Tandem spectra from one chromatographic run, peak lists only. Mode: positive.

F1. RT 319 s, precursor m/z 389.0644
>60%: 195.0362
25-60%: 116.9682
5-25%: 389.0655, 371.0548
<5%: 134.9783

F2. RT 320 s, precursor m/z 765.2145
>60%: 765.2083
25-60%: 730.1381
5-25%: 730.1659, 566.0781, 491.0565, 430.0942, 403.9854, 371.1017, 358.0706, 357.0697, 356.0738, 59.0630
<5%: 748.1524, 714.1224, 714.1069, 581.0913, 580.5445, 579.5452, 565.0731, 564.0805, 552.0148, 551.0474, 508.0876, 508.0757, 492.0732, 492.0572, 492.0457, 478.0073, 433.0672, 432.0881, 429.0792, 403.0031, 402.9809, 355.0796, 342.0273, 223.0640

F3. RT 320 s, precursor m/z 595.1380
>60%: 355.0728, 297.0845, 281.0511
25-60%: 595.1302, 299.0590, 223.0620
5-25%: 534.9808, 533.1439, 488.9536, 488.1239, 401.1917, 373.0776, 371.1042, 266.9985, 207.0369
<5%: 402.9732, 371.1274, 59.0641

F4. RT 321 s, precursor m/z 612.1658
>60%: 355.0705, 297.0828, 281.0517
25-60%: 612.1633, 595.1361, 299.0622, 223.0638
5-25%: 373.0802, 371.1015, 266.9993, 207.0319
<5%: 225.0435

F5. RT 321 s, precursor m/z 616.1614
>60%: 616.1609, 283.0494
25-60%: 599.1356, 359.0680, 357.0689, 301.0728, 299.0805, 285.0461, 282.0521, 281.0508
5-25%: 375.0854, 358.0701, 356.0718, 355.0674, 303.0591, 302.0609, 300.0775, 298.0830, 297.0836, 284.0507, 225.0611, 224.0633, 223.0626, 209.0292, 207.0333
<5%: 377.0796, 376.0762, 374.0836, 373.0986, 270.9919, 268.9989, 227.0595, 227.0393, 226.0654, 208.0352

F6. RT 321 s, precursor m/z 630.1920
>60%: 630.1891, 371.1001, 355.0708
25-60%: 223.0620
5-25%: 447.1164, 445.1140, 429.0876, 373.0969, 343.0216, 341.0175, 299.0788, 297.0831, 285.0109, 281.0515, 266.9955, 207.0323
<5%: 535.0976, 535.0552, 357.0721, 299.0645, 268.9995

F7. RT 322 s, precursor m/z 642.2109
>60%: 642.2018
25-60%: 355.0688
5-25%: 563.0831, 429.0949, 415.0460, 371.1050, 341.0180, 223.0631, 195.0448
<5%: 582.2698, 580.0559, 531.0880, 493.9595, 475.9668, 474.9943, 473.9583, 445.1296, 401.0038, 400.9826, 371.0919, 283.0484, 281.0686, 281.0537, 267.0058, 237.0887, 237.0749, 228.9542, 223.0733, 177.1254, 159.1140

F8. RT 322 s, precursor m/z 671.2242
>60%: 671.2207
5-25%: 611.1501, 610.8396, 609.1142, 609.0219, 566.9813, 564.9365, 546.9545, 506.9671, 504.9005, 59.0622
<5%: 627.0095, 486.8136, 468.9175, 465.8024, 418.8618, 133.0825

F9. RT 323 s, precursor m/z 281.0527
>60%: 281.0515
25-60%: 265.0205, 248.9889
5-25%: 266.9998
<5%: 250.9678, 223.0280, 220.9581, 209.0109, 207.0335, 205.0156, 203.0001, 192.9757, 190.9996, 179.0047, 161.0353, 161.0006, 159.0352, 100.9709, 98.9765, 73.0479

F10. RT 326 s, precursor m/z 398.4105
>60%: 59.0624
25-60%: 398.4086
5-25%: 340.3647
<5%: 381.3745, 381.1816, 340.3435

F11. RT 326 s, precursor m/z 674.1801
>60%: 674.1735, 563.0748, 489.0562
25-60%: 579.1033, 567.1027, 474.9996, 400.9820
5-25%: 657.1095, 639.0922, 551.0720, 493.0816, 462.9370, 418.9902, 417.0819, 417.0324, 415.0351, 357.0488, 355.0638, 343.0633, 341.0202, 299.0672, 281.0502, 223.0591, 147.0658
<5%: 657.1583, 657.0871, 536.9780, 477.0514, 419.0016, 359.0258, 343.0150, 326.9659, 225.0456, 207.0353, 149.0448, 73.0487

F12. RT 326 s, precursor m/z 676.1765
>60%: 676.1760, 581.1012, 565.0726, 491.0537, 477.0086
25-60%: 569.1009, 402.9792
5-25%: 659.0984, 641.4641, 509.8736, 491.1308, 491.1101, 490.0577, 489.0403, 476.9853, 475.0002, 465.9359, 419.0807, 417.0385, 416.0411, 415.0096, 401.9775, 400.9850, 344.0803, 343.0731, 341.0199, 328.9616, 299.0668, 297.0761, 283.0424, 282.0579, 281.0501, 223.0669, 151.0395, 147.0672, 73.0465

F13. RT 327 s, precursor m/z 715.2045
>60%: 680.2035
25-60%: 664.1726, 629.0007, 59.0624
5-25%: 698.2507, 670.8790, 664.1921, 655.1196, 653.2634, 636.7224, 607.5474, 591.3317, 590.9449, 584.9332, 550.8525, 548.9330, 520.9788, 506.1090, 504.1202, 490.9118, 480.9859, 430.0986, 430.0714, 418.0320, 283.0602
<5%: 281.0474

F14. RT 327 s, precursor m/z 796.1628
>60%: 796.1628, 623.0399, 534.9719
5-25%: 701.0955, 685.0598, 611.0327, 596.9894, 477.0602, 460.9437
<5%: 690.3094, 615.0710, 460.9635, 400.9837, 221.0886, 135.0616

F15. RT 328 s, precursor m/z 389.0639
>60%: 195.0363
25-60%: 116.9677
5-25%: 389.0662, 371.0536
<5%: 134.9793

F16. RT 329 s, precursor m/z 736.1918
>60%: 736.1956, 563.0750
25-60%: 551.0701, 475.0045, 400.9855
5-25%: 629.1220, 555.1027, 463.0033, 341.0186, 281.0515, 135.0623
<5%: 641.0903, 613.0937, 536.9731, 403.0282, 149.0453, 147.0632

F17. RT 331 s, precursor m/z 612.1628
>60%: 612.1631, 355.0697, 281.0511
25-60%: 297.0829, 223.0643
5-25%: 595.1369, 505.0860, 400.9855, 373.0806, 371.1022, 299.0611, 266.9986, 207.0316
<5%: 489.0549, 415.0379

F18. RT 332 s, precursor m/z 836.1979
>60%: 836.2004
25-60%: 801.1611, 355.0691
5-25%: 785.1274, 579.1105, 563.0739, 505.0893, 489.0545, 429.0894, 415.0368, 400.9882, 371.1024, 341.0206, 281.0504, 223.0659
<5%: 785.1678, 727.1180, 653.1537, 653.1175, 637.1058, 637.0773, 625.0427, 609.8582, 534.9539, 503.1159, 475.0120, 474.9960, 445.1204, 431.0647, 359.0274, 357.0597, 299.0611, 297.0765, 266.9998, 221.0814

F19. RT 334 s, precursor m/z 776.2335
>60%: 445.1209, 429.0896, 371.1017, 355.0704
25-60%: 776.2323, 741.1967, 503.1090, 341.0186, 281.0519
5-25%: 519.1407, 415.0374, 389.1127, 359.0292, 299.0624, 297.0834, 266.9998, 223.0638
<5%: 725.1631, 285.0105, 221.0846, 207.0325, 149.0448, 147.0653

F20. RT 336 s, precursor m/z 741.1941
>60%: 741.1929, 503.1097, 281.0519
25-60%: 429.0888, 415.0356, 355.0719, 341.0163
5-25%: 725.1574, 554.8322, 359.0307, 326.9638, 299.0627, 266.9941, 221.0838, 149.0431, 147.0641
<5%: 445.1187, 339.9424, 295.1046

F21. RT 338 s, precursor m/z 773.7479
>60%: 722.1901
25-60%: 715.4460
5-25%: 713.8406, 666.2037, 607.8979, 462.9692, 281.0429, 199.1312
<5%: 355.0728

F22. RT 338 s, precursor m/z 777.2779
>60%: 742.1978, 446.1224, 430.0910, 372.1041, 371.1030, 356.0723, 355.0715
25-60%: 504.1096, 445.1213, 429.0900, 342.0199, 341.0193, 282.0525, 281.0524
5-25%: 726.1666, 520.1408, 519.1389, 503.1086, 416.0379, 415.0380, 390.1134, 389.1133, 360.0299, 359.0298, 300.0630, 299.0623, 298.0843, 297.0830, 268.0003, 267.0002, 224.0644, 223.0639
<5%: 285.0103, 221.0847, 207.0322, 149.0445

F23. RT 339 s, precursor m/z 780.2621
>60%: 745.1939, 373.1005, 357.0695
25-60%: 507.1060, 505.1065, 449.1177, 448.1196, 447.1183, 433.0879, 432.0878, 431.0881, 375.0988, 374.1008, 372.1030, 371.1024, 359.0671, 358.0699, 356.0710, 355.0713, 343.0170, 283.0492
5-25%: 523.1369, 521.1370, 506.1075, 446.1219, 445.1217, 430.0901, 344.0172, 342.0197, 341.0209, 299.0797, 282.0522, 281.0514, 268.9983, 225.0620, 223.0654

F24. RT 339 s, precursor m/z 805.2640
>60%: 805.2626
5-25%: 543.1146
<5%: 745.1512, 682.8886, 542.1086, 468.1032, 429.0931, 371.0956, 355.0741, 177.1287, 59.0653, 59.0619

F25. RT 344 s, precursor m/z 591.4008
>60%: 533.3519
25-60%: 591.4017
5-25%: 556.3419, 427.0082, 59.0618
<5%: 529.0766, 449.0100, 397.0816

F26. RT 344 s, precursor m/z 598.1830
>60%: 598.1821, 355.0715
25-60%: 415.0425, 281.0507, 267.0320
5-25%: 491.1575, 491.1013, 489.0965, 429.0910, 415.0764, 371.1059, 359.0274, 357.0970, 357.0719, 341.0533, 341.0219, 327.0201, 299.0671, 297.0793, 285.0519, 285.0130, 266.9928, 223.0660, 209.0436
<5%: 353.9552, 209.0591, 209.0081, 207.0459

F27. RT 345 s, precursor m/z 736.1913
>60%: 736.1932, 563.0751, 551.0708
25-60%: 475.0058, 400.9889
5-25%: 629.1198, 625.0866, 555.1060, 536.9651, 463.0126, 462.9972, 384.9528, 355.0682, 341.0213, 135.0607
<5%: 701.1393, 641.1163, 641.0907, 635.1768, 629.1462, 539.0944, 539.0649, 537.0255, 535.9827, 477.0416, 475.0275, 415.0471, 403.0477, 355.0824, 343.0703, 223.0622, 221.0831, 197.0840, 184.0718, 149.0474, 147.0606

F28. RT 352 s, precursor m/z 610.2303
>60%: 610.2326
25-60%: 355.0690
5-25%: 593.1851, 429.0890, 359.0322, 341.0561, 341.0210, 281.0558, 161.0955, 147.0788
<5%: 550.0052, 547.9319, 519.1254, 505.7935, 503.1511, 453.8441, 443.8707, 429.0625, 403.9622, 400.9865, 343.0686, 327.0422, 324.9871, 324.8522, 285.0071, 267.0122, 266.9893, 221.0886, 147.1169, 131.0859, 129.0692, 73.0483

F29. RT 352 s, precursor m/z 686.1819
>60%: 686.1820, 371.1017, 355.0707
5-25%: 445.1193, 429.0880, 341.0186, 297.0821, 281.0510, 266.9987, 223.0626
<5%: 373.0804, 299.0614, 285.0099

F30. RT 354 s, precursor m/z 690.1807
>60%: 690.1785
25-60%: 373.1000, 357.0661
5-25%: 433.0861, 431.0854, 429.0872, 375.0975, 374.1028, 372.1006, 371.1048, 359.0620, 358.0691, 356.0721, 355.0688, 299.0731, 283.0475, 281.0506, 268.9938
<5%: 673.1548, 629.9158, 575.2103, 547.3124, 432.0840, 377.0720, 371.0806, 359.0871, 356.0950, 285.0427, 282.0595, 268.0018, 267.0042, 227.0462, 226.0647, 225.0633, 225.0507, 223.0624

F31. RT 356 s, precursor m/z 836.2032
>60%: 836.2039
25-60%: 801.1609, 355.0703
5-25%: 785.1256, 653.1238, 579.1046, 563.0754, 505.0862, 489.0609, 475.0009, 445.1240, 429.0898, 415.0376, 400.9839, 371.1029, 341.0146, 281.0526
<5%: 819.1531, 751.5300, 711.1017, 637.0890, 627.5430, 579.1553, 577.2667, 549.0148, 503.1091, 447.0981, 431.0757, 373.0981, 359.0280, 299.0611, 297.0833, 267.0023, 223.0644, 221.0838, 147.0651

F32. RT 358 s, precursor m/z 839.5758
>60%: 579.5333
5-25%: 839.5772, 822.5498

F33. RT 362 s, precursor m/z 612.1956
>60%: 612.1992, 355.0708
25-60%: 429.0884, 341.0194, 281.0501
5-25%: 595.1337, 503.1053, 445.1195, 431.1059, 415.0346, 371.1042, 357.0856, 299.0587, 297.0802, 266.9988, 223.0625, 221.0863, 209.0512
<5%: 549.9499, 505.1485, 505.1310, 489.0699, 471.0738, 359.0245, 357.0683, 207.0301

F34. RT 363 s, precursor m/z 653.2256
>60%: 653.2162
5-25%: 636.3945, 593.2875, 592.9335, 590.9128, 590.8545, 578.1238, 548.9849, 546.9274, 532.9294, 504.8633, 468.8129, 466.8867, 444.9890, 442.9171, 416.0380, 356.0701, 355.0665, 281.0537, 59.0617
<5%: 565.0281, 563.6518, 549.0219, 548.9426, 530.8775, 530.8450, 502.9229, 486.9078, 470.9145, 356.0882, 344.0121, 341.0136, 340.8728, 322.9191, 217.0220, 128.9538

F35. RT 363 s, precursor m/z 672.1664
>60%: 672.1641
25-60%: 357.0696, 355.0703
5-25%: 595.1605, 563.0709, 509.4532, 489.0483, 475.0004, 429.0916, 415.0359, 400.9830, 373.0945, 371.1019, 356.0721, 343.0108, 341.0566, 341.0166, 326.9650, 297.0809, 283.0524, 281.0515, 266.9989, 223.0636
<5%: 655.1039, 653.1080, 594.1604, 565.0792, 565.0473, 505.0915, 475.0190, 460.9519, 372.1082, 299.0867, 299.0629, 268.9921, 221.0827

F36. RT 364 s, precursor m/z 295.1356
>60%: 237.0824, 195.0357
25-60%: 116.9677
5-25%: 134.9789
<5%: 152.9909

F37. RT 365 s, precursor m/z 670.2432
>60%: 670.2411, 355.0693
25-60%: 593.1568, 371.0999
5-25%: 607.9629, 503.1017, 445.1197, 429.0786, 415.0383, 400.9883, 341.0171, 281.0521, 266.9973, 223.0596, 195.0373, 147.0672
<5%: 593.1973, 563.1488, 429.1031, 357.0725, 341.0266, 299.0735, 221.0864, 221.0715

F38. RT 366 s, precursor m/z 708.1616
>60%: 708.1647, 613.0854
25-60%: 463.0017
5-25%: 525.0139, 402.9635, 400.9856, 375.1006, 374.0965, 373.0993, 357.0669, 197.0774, 135.0615
<5%: 447.1188, 433.0905, 384.9514, 371.0955, 359.0628, 358.0659, 356.0745

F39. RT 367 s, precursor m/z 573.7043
>60%: 573.7051
<5%: 252.9800, 207.1854, 195.0352, 125.1089

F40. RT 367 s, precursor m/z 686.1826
>60%: 371.1020, 355.0703
25-60%: 686.1816
5-25%: 429.0877, 373.0806, 297.0829, 281.0512, 266.9990, 223.0633
<5%: 299.0617, 285.0099

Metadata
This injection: run type: standard; method: positive ion mode; material: lipid standards
Title: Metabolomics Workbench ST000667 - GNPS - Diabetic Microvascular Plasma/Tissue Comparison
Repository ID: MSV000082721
